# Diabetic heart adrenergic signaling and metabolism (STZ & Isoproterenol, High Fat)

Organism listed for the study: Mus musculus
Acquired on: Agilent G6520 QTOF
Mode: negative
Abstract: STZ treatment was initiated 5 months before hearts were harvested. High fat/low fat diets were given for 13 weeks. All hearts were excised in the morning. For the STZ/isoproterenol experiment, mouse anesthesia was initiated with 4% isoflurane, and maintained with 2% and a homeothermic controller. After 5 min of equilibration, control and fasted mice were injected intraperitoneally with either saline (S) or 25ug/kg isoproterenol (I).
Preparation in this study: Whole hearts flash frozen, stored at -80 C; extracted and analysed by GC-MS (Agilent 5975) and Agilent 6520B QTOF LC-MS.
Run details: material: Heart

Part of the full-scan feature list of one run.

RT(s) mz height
392 1009.959 6.7e2
393 234.987 9.2e2
394 345.076 1.1e3
394 94.917 8.7e2
394 198.881 6.8e2
395 210.918 1.1e3
395 330.902 8.7e2
397 389.289 1.2e3
397 212.068 6.7e2
397 261.039 6.5e2
398 176.887 9.9e2
398 98.944 9.6e2
398 330.957 6.4e2
399 407.140 8.0e2
399 209.055 7.5e2
401 329.269 8.6e2
401 291.081 6.6e2
402 202.042 8.6e2
402 272.084 6.7e2
403 1121.973 9.3e2
404 195.893 7.9e2
404 280.967 6.4e2
404 163.827 6.4e2
405 807.958 1.2e3
405 444.109 9.6e2
406 465.116 1.2e3
406 265.012 9.7e2
406 519.091 6.8e2
408 272.086 7.2e2
408 138.931 6.6e2
410 291.086 8.1e2
410 290.043 6.3e2
411 312.891 8.5e2
412 286.088 7.2e2
412 336.880 6.9e2
413 422.208 7.6e2
414 938.950 8.7e2
418 209.054 8.6e2
418 330.959 7.8e2
419 198.884 6.4e2
420 193.042 1.1e3
420 345.075 1.0e3
420 196.893 7.4e2
422 275.089 1.1e3
424 195.894 8.1e2
425 130.983 6.5e2
428 230.973 6.6e2
429 262.990 7.4e2
430 265.132 8.6e2
431 965.960 1.0e3
431 407.135 8.1e2
432 327.013 1.0e3
433 176.887 1.1e3
433 330.901 7.1e2
433 600.212 6.4e2
434 195.895 8.5e2
437 1009.964 6.6e2
439 290.047 7.7e2
440 444.116 8.6e2
442 195.894 1.0e3
443 407.135 9.0e2
443 327.009 7.5e2
443 196.892 7.4e2
443 330.959 6.9e2
443 829.253 6.7e2
444 157.111 6.8e2
446 286.084 7.5e2
447 152.928 8.4e2
449 257.909 1.0e3
449 291.081 7.4e2
450 198.943 1.1e3
450 519.087 1.0e3
450 212.068 7.8e2
451 326.015 6.3e2
452 422.208 9.0e2
452 288.889 6.3e2
454 345.075 1.0e3
455 444.111 1.0e3
455 280.968 6.6e2
456 176.888 9.2e2
456 198.879 6.8e2
456 272.088 6.6e2
459 599.206 1.1e3
459 135.885 9.2e2
459 227.188 6.4e2
460 209.056 8.4e2
461 248.031 7.1e2
462 711.908 9.0e2
462 600.210 8.2e2
462 369.223 7.1e2
463 327.012 1.1e3
463 262.990 8.6e2
464 276.033 6.3e2
466 316.863 7.3e2
466 156.938 7.2e2
466 329.075 6.9e2
466 347.066 6.7e2
467 407.138 8.5e2
468 286.086 6.4e2
469 196.895 6.6e2
470 330.953 8.0e2
470 134.961 7.9e2
471 176.885 9.7e2
471 257.906 6.8e2
472 234.985 8.6e2
475 209.058 7.5e2
475 312.892 7.4e2
476 465.114 1.1e3
476 327.015 9.2e2
477 188.927 9.3e2
478 199.792 8.8e2
479 272.867 1.0e3
479 444.117 8.1e2
479 316.861 7.1e2
479 209.053 6.3e2
480 170.821 8.0e2
480 284.251 6.4e2
481 331.082 7.0e2
481 380.956 6.6e2
483 465.103 1.1e3
485 330.902 6.7e2
486 272.088 6.5e2
487 422.207 9.7e2
488 261.044 7.9e2
489 176.889 8.9e2
491 257.910 7.6e2
492 248.031 6.6e2
493 198.881 9.4e2
493 196.892 7.1e2
494 176.970 1.1e3
495 291.081 8.2e2
495 265.131 7.2e2
495 407.135 6.5e2
496 230.972 9.4e2
496 392.267 8.6e2
496 1009.960 6.4e2
497 193.042 1.0e3
497 984.954 9.0e2
497 430.954 6.5e2
498 288.893 8.4e2
498 261.044 7.5e2
499 938.953 9.3e2
500 174.941 7.2e2
501 202.042 8.0e2
503 638.179 7.5e2
504 599.199 1.2e3
506 265.130 7.0e2
507 198.944 9.0e2
507 209.054 7.8e2
507 257.908 7.7e2
507 638.177 7.1e2
508 327.009 1.2e3
508 599.206 1.2e3
509 407.142 6.3e2
510 176.884 1.1e3
510 110.992 9.2e2
510 261.041 8.3e2
511 965.952 1.0e3
512 272.866 9.5e2
512 248.032 6.4e2
513 195.893 1.0e3
513 329.268 9.7e2
513 234.984 8.4e2
515 465.115 1.1e3
515 262.991 8.5e2
515 227.186 6.6e2
516 326.018 7.5e2
516 138.931 7.5e2
517 265.012 8.9e2
517 134.961 7.4e2
517 290.050 7.2e2
517 332.254 6.6e2
518 163.827 7.0e2
518 200.873 6.5e2
519 272.088 6.9e2
520 234.909 7.0e2
520 256.220 6.8e2
521 253.003 6.7e2
521 156.939 6.5e2
522 246.881 8.7e2
522 120.029 7.8e2
522 432.239 6.4e2
523 711.908 7.3e2
525 347.072 1.1e3
526 110.991 7.9e2
526 332.251 6.9e2
526 372.115 6.5e2
527 210.921 1.2e3
528 329.074 8.5e2
529 174.940 7.5e2
530 272.867 9.5e2
530 444.111 1.0e3
530 290.048 6.6e2
531 162.828 9.2e2
531 198.941 8.9e2
532 196.891 9.9e2
532 284.251 6.8e2
532 316.046 6.5e2
533 521.088 7.5e2
533 209.057 6.6e2
534 180.977 7.1e2
537 829.250 7.1e2
537 329.267 6.3e2
538 195.892 9.1e2
538 288.053 6.7e2
539 261.111 6.4e2
539 120.031 6.3e2
541 465.122 7.6e2
541 430.950 6.6e2
542 380.954 8.1e2
544 209.053 7.7e2
544 198.945 7.2e2
547 599.206 1.1e3
548 312.890 6.8e2
549 174.943 7.4e2
549 234.906 7.3e2
549 170.821 6.4e2
550 288.889 9.7e2
550 255.806 6.8e2
555 248.030 9.4e2
555 339.017 8.8e2
555 433.271 6.5e2
557 318.132 6.9e2
557 230.970 6.8e2
558 234.909 8.2e2
558 199.793 7.5e2
558 288.050 7.5e2
558 172.820 7.2e2
559 199.791 9.5e2
560 176.884 8.8e2
560 120.028 7.0e2
561 174.943 9.1e2
562 318.128 6.6e2
563 284.251 7.2e2
563 407.136 6.4e2
565 392.270 8.8e2
565 291.081 7.5e2
567 176.887 9.6e2
567 331.075 6.9e2
568 198.881 9.5e2
570 444.112 1.0e3
570 280.967 7.1e2
572 389.287 9.0e2
573 134.962 8.2e2
573 261.042 7.8e2
574 329.074 8.7e2
574 265.012 6.8e2
575 198.943 8.5e2
575 489.250 7.7e2
575 433.273 6.9e2
576 176.883 8.9e2
576 157.110 7.8e2
578 503.240 6.4e2
582 246.884 7.9e2
582 312.889 6.7e2
583 288.051 8.1e2
583 388.110 8.0e2
583 195.894 7.3e2
583 380.956 7.1e2
583 250.021 6.5e2
583 257.031 6.3e2
584 262.991 7.2e2
585 991.911 1.1e3
585 638.181 8.2e2
586 176.888 8.5e2
586 155.936 6.8e2
589 120.029 1.0e3
589 248.027 8.6e2
590 432.237 8.2e2
590 304.047 7.3e2
590 635.327 6.7e2
591 388.117 8.8e2
592 489.256 8.0e2
592 317.075 6.5e2
593 192.054 7.1e2
594 234.907 9.7e2
594 196.891 8.6e2
594 156.942 7.1e2
595 447.247 6.7e2
595 250.968 6.6e2
596 489.261 7.6e2
598 200.875 7.3e2
599 253.000 8.5e2
599 176.886 8.2e2
600 248.030 1.1e3
600 198.942 8.8e2
600 262.992 8.2e2
602 326.014 1.0e3
602 361.165 7.2e2
603 257.807 7.1e2
604 132.858 1.2e3
604 406.138 9.6e2
604 280.967 6.4e2
605 317.080 9.0e2
605 180.915 8.2e2
605 515.257 7.8e2
605 259.965 6.9e2
606 447.245 8.3e2
606 389.105 7.4e2
606 486.225 7.3e2
607 433.268 1.0e3
607 638.187 8.9e2
607 473.255 7.8e2
607 346.074 7.7e2
607 120.029 6.8e2
608 134.963 8.6e2
608 402.121 8.6e2
609 489.257 8.8e2
609 431.156 6.4e2
610 331.081 8.6e2
611 316.045 9.6e2
611 318.128 9.1e2
611 176.886 7.4e2
611 407.258 7.1e2
611 196.888 6.5e2
612 389.100 7.7e2
612 390.106 7.2e2
612 372.114 6.5e2
613 261.040 8.8e2
613 272.866 7.5e2
613 250.968 7.3e2
614 198.946 9.4e2
614 246.884 8.9e2
615 346.076 7.9e2
616 317.075 8.7e2
616 407.252 7.2e2
616 195.018 6.6e2
617 501.236 9.9e2
617 265.013 6.6e2
617 304.152 6.4e2
618 326.016 9.6e2
619 233.031 1.2e3
619 515.249 6.9e2
619 638.178 6.8e2
619 152.927 6.3e2
621 406.138 1.2e3
621 238.872 6.8e2
621 332.086 6.6e2
622 421.202 1.1e3
622 517.245 6.8e2
622 984.956 6.8e2
622 164.967 6.7e2
622 390.112 6.6e2
622 529.261 6.3e2
624 503.250 1.0e3
624 193.045 8.1e2
625 259.968 7.0e2
626 421.205 1.2e3
626 447.245 1.1e3
626 334.122 6.7e2
628 304.051 6.8e2
628 581.337 6.4e2
629 288.051 9.3e2
629 711.908 6.3e2
630 177.028 1.0e3
630 317.081 8.7e2
630 415.153 8.6e2
630 332.076 8.3e2
630 517.251 8.2e2
631 529.259 7.5e2
632 250.967 9.2e2
632 473.255 8.3e2
633 134.960 8.7e2
633 346.077 8.3e2
633 372.110 7.3e2
633 341.019 6.3e2
634 326.014 9.9e2
634 465.111 8.0e2
634 599.207 7.5e2
634 472.215 7.0e2
635 233.026 1.2e3
635 318.131 8.0e2
635 316.043 7.5e2
635 262.989 7.3e2
636 502.231 7.9e2
636 431.162 7.1e2
636 318.054 6.7e2
637 257.804 8.4e2
638 444.115 9.6e2
638 275.037 7.4e2
638 414.233 6.6e2
639 233.030 1.2e3
639 448.246 7.3e2
639 134.962 7.3e2
639 1004.971 6.8e2
640 199.794 1.1e3
640 503.244 9.3e2
640 488.233 7.5e2
640 361.168 7.4e2
640 513.269 7.0e2
641 288.050 1.0e3
641 463.253 6.9e2
642 638.182 8.5e2
643 346.075 9.2e2
644 402.118 1.0e3
644 432.241 8.6e2
644 290.051 7.7e2
644 193.042 7.0e2
645 446.223 7.2e2
645 513.266 6.6e2
